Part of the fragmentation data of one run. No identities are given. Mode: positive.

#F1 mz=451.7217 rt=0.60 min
(148.1234, 4)
(211.1448, 14)
(257.2235, 16)
(398.3090, 13)
(415.3020, 13)
(416.3230, 100)
(416.3401, 13)
(433.3175, 27)
(434.1596, 99)
(434.3358, 40)
(434.3558, 20)

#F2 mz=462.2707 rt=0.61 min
(119.0853, 27)
(120.0905, 20)
(121.0928, 4)
(131.0607, 2)
(135.0794, 7)
(136.0798, 7)
(137.0872, 7)
(253.1942, 11)
(271.2036, 20)
(279.2292, 3)
(281.1440, 5)
(307.1163, 5)
(399.2066, 6)
(416.2134, 25)
(417.2195, 64)
(427.1852, 2)
(445.1154, 12)
(445.2917, 41)
(462.2724, 100)

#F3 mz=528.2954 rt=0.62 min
(114.0659, 4)
(119.0852, 54)
(135.0805, 15)
(281.1381, 6)
(394.0770, 8)
(415.2117, 100)
(468.1257, 5)
(468.1568, 3)
(528.2966, 32)

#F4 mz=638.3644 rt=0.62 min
(119.0849, 11)
(223.1102, 5)
(223.1267, 3)
(223.1752, 3)
(223.2163, 5)
(224.1147, 8)
(224.1360, 5)
(224.1637, 100)
(225.2356, 3)
(353.0768, 4)
(415.2095, 38)
(432.2335, 28)
(621.1542, 13)
(638.3677, 22)

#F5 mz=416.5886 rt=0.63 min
(119.0865, 100)
(120.0896, 61)
(135.0809, 6)
(136.0842, 4)

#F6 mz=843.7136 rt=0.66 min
(119.0862, 13)
(135.0833, 6)
(281.1413, 6)
(393.3032, 10)
(412.2156, 10)
(412.2695, 9)
(412.3159, 10)
(415.2140, 100)
(416.2098, 84)
(421.2207, 32)
(428.2787, 37)
(429.1890, 8)
(429.2133, 20)
(429.2323, 14)
(429.2665, 22)
(429.2876, 20)
(429.3165, 30)
(432.2398, 90)
(433.2444, 65)
(437.1866, 34)
(437.2062, 12)
(453.1707, 71)
(783.1888, 14)
(783.4219, 7)

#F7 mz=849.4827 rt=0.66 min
(119.0859, 19)
(120.0895, 10)
(135.0810, 5)
(281.1378, 6)
(282.1422, 6)
(283.1437, 4)
(415.2114, 50)
(416.2144, 100)
(417.2170, 97)
(418.2198, 46)
(432.2363, 25)
(433.2404, 47)
(434.2433, 48)
(435.2457, 25)

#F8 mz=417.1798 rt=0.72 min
(119.0870, 100)
(120.0902, 65)
(121.0936, 17)
(135.0818, 9)
(136.0850, 5)

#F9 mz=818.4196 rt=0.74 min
(119.0854, 11)
(281.1363, 5)
(331.1305, 8)
(387.1923, 65)
(404.2188, 13)
(415.2100, 100)
(432.2380, 46)
(801.3959, 3)
(818.4198, 30)

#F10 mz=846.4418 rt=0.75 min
(119.0859, 11)
(135.0806, 4)
(281.1380, 10)
(415.2097, 100)
(432.2363, 35)
(846.4373, 10)

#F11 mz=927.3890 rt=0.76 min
(437.1943, 7)
(453.1577, 13)
(495.1931, 4)
(496.1916, 3)
(513.1771, 100)
(867.3618, 44)
(927.3832, 51)

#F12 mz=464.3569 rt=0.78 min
(119.0858, 3)
(135.1174, 3)
(149.0983, 5)
(165.0321, 6)
(239.1457, 3)
(297.1264, 5)
(353.1879, 14)
(391.1013, 5)
(391.1434, 9)
(415.2113, 7)
(447.2045, 100)
(464.3542, 12)

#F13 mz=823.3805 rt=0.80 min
(409.1753, 12)
(437.1921, 100)
(823.3789, 32)

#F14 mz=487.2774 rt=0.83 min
(59.0634, 26)
(73.0776, 5)
(88.1118, 3)
(119.0848, 3)
(367.2062, 2)
(427.2163, 9)
(469.1080, 4)
(469.2547, 2)
(470.0806, 4)
(485.7209, 1)
(487.2753, 100)

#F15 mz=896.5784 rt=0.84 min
(119.0862, 11)
(281.1402, 9)
(401.3219, 5)
(411.3237, 12)
(415.2123, 98)
(416.2069, 10)
(428.3284, 7)
(429.3323, 33)
(432.2209, 15)
(432.2419, 13)
(437.1904, 6)
(438.2018, 7)
(447.3469, 57)
(453.1690, 6)
(454.1572, 6)
(464.3484, 6)
(465.3559, 100)
(481.1750, 4)
(481.2166, 19)
(481.2926, 4)
(481.3474, 34)
(482.2032, 28)
(482.2830, 9)
(482.3521, 42)
(482.3801, 53)
(493.2090, 8)
(510.2341, 5)
(836.3815, 9)

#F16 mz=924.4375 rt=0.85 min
(395.1013, 3)
(415.2116, 7)
(451.1624, 30)
(493.2106, 100)
(510.2363, 42)
(924.4399, 9)

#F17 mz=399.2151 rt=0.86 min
(55.0591, 4)
(77.0399, 5)
(101.1012, 5)
(115.0643, 7)
(117.0675, 6)
(119.0870, 100)
(157.1056, 6)
(180.9846, 9)
(199.0753, 10)
(235.1487, 16)
(241.0765, 11)
(256.9741, 5)
(292.0860, 20)
(299.1692, 15)
(338.9663, 36)
(338.9820, 16)
(343.1270, 3)
(381.1107, 10)
(381.1339, 34)
(381.1479, 7)
(399.2153, 59)

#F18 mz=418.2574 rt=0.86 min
(71.0438, 6)
(91.0561, 6)
(92.0598, 4)
(119.0857, 77)
(120.0903, 52)
(121.0917, 12)
(122.0946, 3)
(131.0876, 9)
(133.0625, 18)
(134.0658, 3)
(135.0770, 14)
(136.0860, 6)
(165.0725, 9)
(177.0770, 4)
(195.1149, 10)
(207.1146, 5)
(209.1293, 5)
(237.1633, 100)
(249.1108, 15)
(256.9673, 9)
(267.1175, 9)
(284.1526, 4)
(365.1466, 6)
(383.1578, 4)
(383.1909, 9)
(401.2240, 16)
(401.2409, 10)
(418.2523, 48)

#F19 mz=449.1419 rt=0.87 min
(227.0476, 4)
(260.9907, 2)
(261.0067, 6)
(329.0373, 7)
(337.0230, 34)
(393.0834, 62)
(449.1431, 100)

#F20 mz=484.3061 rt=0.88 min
(69.0479, 3)
(88.0784, 3)
(88.1134, 84)
(100.1152, 3)
(121.1017, 3)
(135.1169, 3)
(281.0552, 3)
(357.0266, 3)
(387.3185, 4)
(387.3332, 4)
(389.3450, 5)
(395.3255, 5)
(403.3558, 23)
(411.1084, 4)
(413.3419, 27)
(416.2160, 8)
(431.3353, 5)
(431.3512, 20)
(449.3302, 13)
(449.3614, 31)
(466.3016, 3)
(467.2499, 3)
(467.3384, 3)
(467.3682, 21)
(482.7814, 9)
(484.3063, 100)

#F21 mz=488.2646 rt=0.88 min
(59.0622, 3)
(74.0966, 26)
(119.0872, 100)
(132.0601, 10)
(133.0645, 11)
(135.0808, 44)
(161.1495, 5)
(189.0896, 12)
(277.1063, 41)
(319.1527, 23)
(337.1596, 31)
(411.1714, 70)
(411.1906, 49)
(415.2164, 17)
(428.2103, 13)
(453.2223, 91)
(471.2359, 42)
(488.2633, 59)

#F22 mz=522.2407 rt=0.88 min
(260.9921, 5)
(337.0254, 12)
(393.0856, 40)
(449.1444, 100)
(505.2108, 4)
(522.2374, 10)

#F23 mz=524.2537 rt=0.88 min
(331.1308, 17)
(377.0935, 7)
(387.1927, 10)
(395.1010, 20)
(433.1524, 9)
(451.1640, 100)
(507.2300, 6)
(524.2531, 8)

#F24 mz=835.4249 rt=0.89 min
(421.2172, 100)
(437.1933, 12)
(835.4205, 32)

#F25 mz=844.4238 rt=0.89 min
(119.0860, 11)
(133.0641, 3)
(135.0821, 3)
(263.1279, 4)
(279.1256, 15)
(281.1387, 9)
(413.1959, 63)
(415.2105, 100)
(429.2289, 3)
(430.2183, 21)
(430.2532, 7)
(432.2387, 42)
(460.2604, 4)
(844.4299, 27)

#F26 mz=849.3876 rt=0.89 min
(415.2138, 6)
(416.2168, 8)
(417.2168, 12)
(418.2209, 6)
(433.2417, 5)
(434.2458, 4)
(435.1763, 62)
(437.1921, 100)
(849.3823, 32)

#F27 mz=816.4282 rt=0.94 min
(119.0858, 12)
(133.0653, 9)
(251.1281, 42)
(263.1276, 4)
(281.1374, 8)
(385.1999, 32)
(397.1960, 3)
(401.1893, 4)
(402.2282, 24)
(415.2114, 100)
(432.2378, 40)
(437.1927, 5)
(439.2471, 6)
(457.2586, 8)
(474.2815, 12)
(816.4256, 19)

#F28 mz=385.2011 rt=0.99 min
(102.0951, 4)
(119.0873, 4)
(133.0655, 100)
(235.1353, 4)
(251.1274, 33)
(269.0886, 3)
(283.1533, 4)
(339.1136, 16)
(367.1842, 5)

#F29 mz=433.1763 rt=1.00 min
(83.0548, 4)
(115.0577, 5)
(119.0865, 62)
(120.0902, 22)
(133.0659, 10)
(134.0681, 9)
(135.0822, 27)
(136.0848, 12)
(281.1367, 16)
(282.1443, 16)
(342.1482, 3)
(398.2218, 5)
(415.2041, 19)
(415.2341, 13)
(416.2135, 100)
(433.1808, 21)

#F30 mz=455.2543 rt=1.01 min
(59.0639, 49)
(119.0874, 3)
(455.2581, 100)

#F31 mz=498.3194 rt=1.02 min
(100.1141, 15)
(101.1173, 6)
(102.1292, 100)
(119.0878, 5)
(120.0910, 6)
(133.0692, 15)
(175.1501, 7)
(195.0430, 16)
(217.0594, 6)
(256.9658, 12)
(287.8835, 6)
(372.9738, 17)
(377.0640, 5)
(377.1065, 7)
(390.9868, 10)
(392.1534, 10)
(417.3597, 15)
(425.1095, 32)
(437.1840, 35)
(438.1987, 71)
(445.3176, 22)
(463.3629, 22)
(481.1631, 68)
(481.2580, 8)
(481.3029, 11)
(481.3493, 6)
(481.3679, 6)
(498.3196, 92)

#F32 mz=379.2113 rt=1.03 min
(149.0206, 18)
(149.0285, 8)
(161.0995, 12)
(172.9433, 42)
(198.9656, 5)
(214.9509, 100)
(214.9702, 14)
(232.9642, 79)
(256.9679, 63)
(258.9523, 5)
(258.9697, 39)
(275.0115, 43)
(276.9558, 48)
(293.0245, 11)
(318.9682, 11)
(318.9998, 17)
(319.1472, 11)
(336.9846, 18)

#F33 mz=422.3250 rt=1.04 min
(85.0295, 6)
(175.0155, 11)
(231.0811, 4)
(288.1504, 3)
(293.0265, 7)
(293.0385, 17)
(349.0957, 100)
(363.2522, 5)
(369.2737, 6)
(387.2707, 8)
(405.1595, 85)
(405.2742, 7)
(422.3269, 71)

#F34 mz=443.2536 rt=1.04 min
(59.0637, 28)
(119.0864, 73)
(130.9337, 15)
(135.0809, 5)
(172.9476, 26)
(174.9207, 22)
(263.1261, 39)
(264.1281, 46)
(339.0214, 8)
(383.0967, 8)
(398.2066, 47)
(443.2559, 100)

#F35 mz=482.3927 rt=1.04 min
(133.0822, 10)
(147.1151, 7)
(151.1154, 7)
(184.0717, 15)
(223.1626, 8)
(267.0222, 8)
(277.2079, 10)
(279.2319, 25)
(283.0511, 11)
(283.1753, 40)
(303.2311, 7)
(313.2622, 8)
(315.2300, 7)
(323.2308, 9)
(333.2422, 8)
(357.0755, 15)
(387.3253, 13)
(401.3421, 25)
(411.3244, 43)
(419.3513, 9)
(421.2296, 8)
(422.1880, 8)
(422.2010, 16)
(422.2300, 9)
(429.3312, 65)
(447.3454, 100)
(465.3544, 56)
(465.3824, 13)

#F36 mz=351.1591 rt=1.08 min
(119.0868, 4)
(133.0266, 7)
(133.0638, 3)
(149.0257, 4)
(159.1158, 4)
(193.0642, 52)
(203.0959, 6)
(218.0734, 6)
(221.0949, 3)
(231.0809, 20)
(233.0589, 19)
(247.0833, 5)
(249.0885, 8)
(259.0732, 11)
(277.0854, 100)
(295.0963, 5)
(319.2221, 6)
(351.1625, 20)

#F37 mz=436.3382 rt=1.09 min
(57.0734, 5)
(85.0426, 3)
(88.1127, 3)
(117.0694, 7)
(119.0837, 18)
(121.0625, 26)
(133.0956, 4)
(149.0224, 8)
(151.1534, 4)
(193.0228, 14)
(194.0172, 9)
(205.0891, 19)
(220.1674, 10)
(256.9713, 37)
(271.9758, 45)
(288.0056, 6)
(291.1987, 11)
(305.1386, 17)
(306.1310, 9)
(322.2408, 12)
(377.1353, 13)
(401.2567, 33)
(401.3015, 72)
(419.2994, 100)
(419.3184, 56)
(434.7458, 27)
(436.3410, 84)

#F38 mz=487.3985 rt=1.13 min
(59.0617, 20)
(81.0720, 10)
(83.0923, 3)
(89.0749, 7)
(89.1135, 13)
(119.0860, 23)
(149.0250, 6)
(181.1568, 10)
(192.1470, 15)
(236.1109, 33)
(245.2275, 17)
(263.2350, 12)
(281.2448, 54)
(299.2603, 24)
(308.2688, 25)
(398.2162, 14)
(401.1845, 14)
(416.3548, 80)
(427.0658, 22)
(434.3680, 92)
(469.3218, 15)
(470.1946, 35)
(470.2594, 38)
(470.4029, 100)

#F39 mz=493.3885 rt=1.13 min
(184.0742, 33)
(195.0418, 32)
(265.1780, 13)
(305.2690, 29)
(307.1039, 20)
(308.1176, 17)
(323.2740, 22)
(337.2163, 7)
(345.2840, 21)
(363.1657, 26)
(364.1751, 100)
(371.2248, 15)
(420.2256, 12)
(420.2480, 4)
(431.3243, 16)
(433.1612, 12)
(433.1744, 12)
(433.2065, 38)
(433.2199, 20)
(433.2699, 8)
(439.3441, 12)
(439.3693, 8)
(440.3268, 4)
(457.3664, 64)
(475.3206, 13)
(475.3732, 63)
(476.2248, 4)
(476.3023, 69)

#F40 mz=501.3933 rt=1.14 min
(59.0648, 4)
(119.0857, 19)
(135.0867, 5)
(173.1308, 6)
(263.1296, 7)
(295.2282, 12)
(360.2513, 8)
(360.2794, 17)
(381.1322, 13)
(397.2325, 5)
(415.2087, 28)
(419.1836, 44)
(441.2521, 14)
(442.2607, 14)
(445.1548, 31)
(484.2599, 5)
(501.3928, 100)

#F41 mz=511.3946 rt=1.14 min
(107.0841, 5)
(114.0926, 16)
(213.1614, 43)
(231.1488, 22)
(262.8836, 24)
(398.2050, 29)
(451.1562, 42)
(458.3700, 100)
(475.3828, 43)
(476.3749, 54)
(493.3837, 66)
(494.3167, 22)
(494.3819, 33)

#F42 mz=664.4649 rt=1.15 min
(89.0604, 1)
(119.0847, 1)
(133.0869, 2)
(147.0838, 1)
(177.1143, 2)
(181.0893, 1)
(184.0740, 2)
(205.0837, 1)
(219.1376, 3)
(219.1738, 5)
(220.1822, 3)
(233.1884, 5)
(251.1941, 1)
(277.2132, 2)
(277.2251, 2)
(303.2406, 1)
(353.2069, 1)
(369.2003, 3)
(369.2424, 2)
(385.2597, 1)
(397.2049, 2)
(437.2006, 1)
(496.3396, 2)
(604.2872, 3)
(622.3054, 2)
(647.2978, 7)
(647.4357, 26)
(664.4620, 100)

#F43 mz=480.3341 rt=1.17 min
(57.0725, 4)
(71.0871, 8)
(89.0612, 12)
(121.0640, 12)
(127.1474, 4)
(133.0865, 9)
(165.0909, 9)
(175.0947, 5)
(177.1123, 13)
(221.1444, 5)
(281.0417, 6)
(281.0571, 4)
(291.2298, 6)
(297.0784, 12)
(355.0698, 19)
(399.3412, 5)
(408.7459, 5)
(417.3400, 4)
(419.1790, 6)
(420.1825, 21)
(426.3550, 4)
(445.1112, 11)
(445.3330, 14)
(463.1797, 12)
(463.2313, 6)
(471.8198, 56)
(478.8097, 4)
(480.3307, 100)

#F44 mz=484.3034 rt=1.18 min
(88.0773, 20)
(88.1136, 100)
(105.0723, 5)
(184.0684, 8)
(184.0807, 4)
(195.1334, 6)
(225.0452, 5)
(263.1270, 18)
(263.2364, 5)
(275.2313, 5)
(277.9975, 7)
(283.0442, 7)
(319.2332, 7)
(361.3127, 8)
(389.3430, 6)
(395.3239, 8)
(397.1992, 9)
(403.3561, 43)
(403.3808, 8)
(407.3564, 7)
(413.3403, 20)
(421.3703, 24)
(431.3552, 52)
(440.3835, 6)
(449.3578, 57)
(467.1585, 7)
(467.3723, 57)
(484.3101, 51)

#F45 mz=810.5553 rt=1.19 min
(263.1275, 10)
(397.2016, 95)
(414.2282, 5)
(793.5314, 12)
(810.5574, 100)

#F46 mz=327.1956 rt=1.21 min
(57.0359, 5)
(91.0549, 4)
(98.9807, 6)
(103.0371, 7)
(119.0853, 100)
(119.9823, 4)
(133.0750, 4)
(147.0779, 3)
(151.0725, 4)
(152.0600, 18)
(153.0704, 13)
(159.1124, 10)
(159.1244, 3)
(207.0986, 8)
(215.0180, 10)
(215.0364, 4)
(220.1116, 4)
(233.0341, 9)
(235.1533, 6)
(251.0430, 15)
(253.1600, 4)
(327.1988, 24)

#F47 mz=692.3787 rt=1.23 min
(119.0859, 5)
(149.0229, 25)
(205.0849, 18)
(263.1284, 12)
(279.1593, 87)
(296.1853, 5)
(397.1981, 100)
(414.2270, 9)
(692.3782, 7)

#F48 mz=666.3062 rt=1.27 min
(104.1066, 3)
(184.0714, 32)
(296.0597, 1)
(367.1920, 13)
(367.2320, 1)
(447.1631, 2)
(487.1927, 2)
(503.1905, 5)
(547.2115, 4)
(550.2573, 12)
(562.2784, 3)
(606.2838, 35)
(666.3026, 100)

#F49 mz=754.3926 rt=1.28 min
(119.0847, 6)
(133.0672, 6)
(173.1312, 5)
(184.0716, 7)
(207.1009, 100)
(263.1292, 12)
(341.1741, 84)
(358.1296, 4)
(358.1999, 38)
(397.2002, 59)
(414.2211, 25)
(542.3073, 4)
(544.3351, 7)
(544.3442, 5)
(566.3053, 25)
(566.3258, 18)
(568.3333, 7)
(696.4212, 5)
(737.3488, 6)
(754.3962, 36)

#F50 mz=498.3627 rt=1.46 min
(86.0975, 4)
(124.9997, 5)
(184.0728, 100)
(185.0757, 49)
(186.0774, 34)
(480.3355, 9)

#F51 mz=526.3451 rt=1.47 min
(91.0527, 2)
(104.1057, 3)
(119.0829, 2)
(157.1048, 1)
(161.0185, 3)
(185.1283, 2)
(256.9698, 2)
(287.2547, 2)
(321.2328, 1)
(337.2713, 2)
(343.2846, 3)
(385.2771, 19)
(423.2463, 5)
(425.1548, 7)
(443.1621, 3)
(467.2737, 42)
(508.2708, 4)
(508.3068, 3)
(526.3463, 100)

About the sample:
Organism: Homo sapiens
Time: visit 3
Material: plasma
Clinical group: metabolic syndrome
Data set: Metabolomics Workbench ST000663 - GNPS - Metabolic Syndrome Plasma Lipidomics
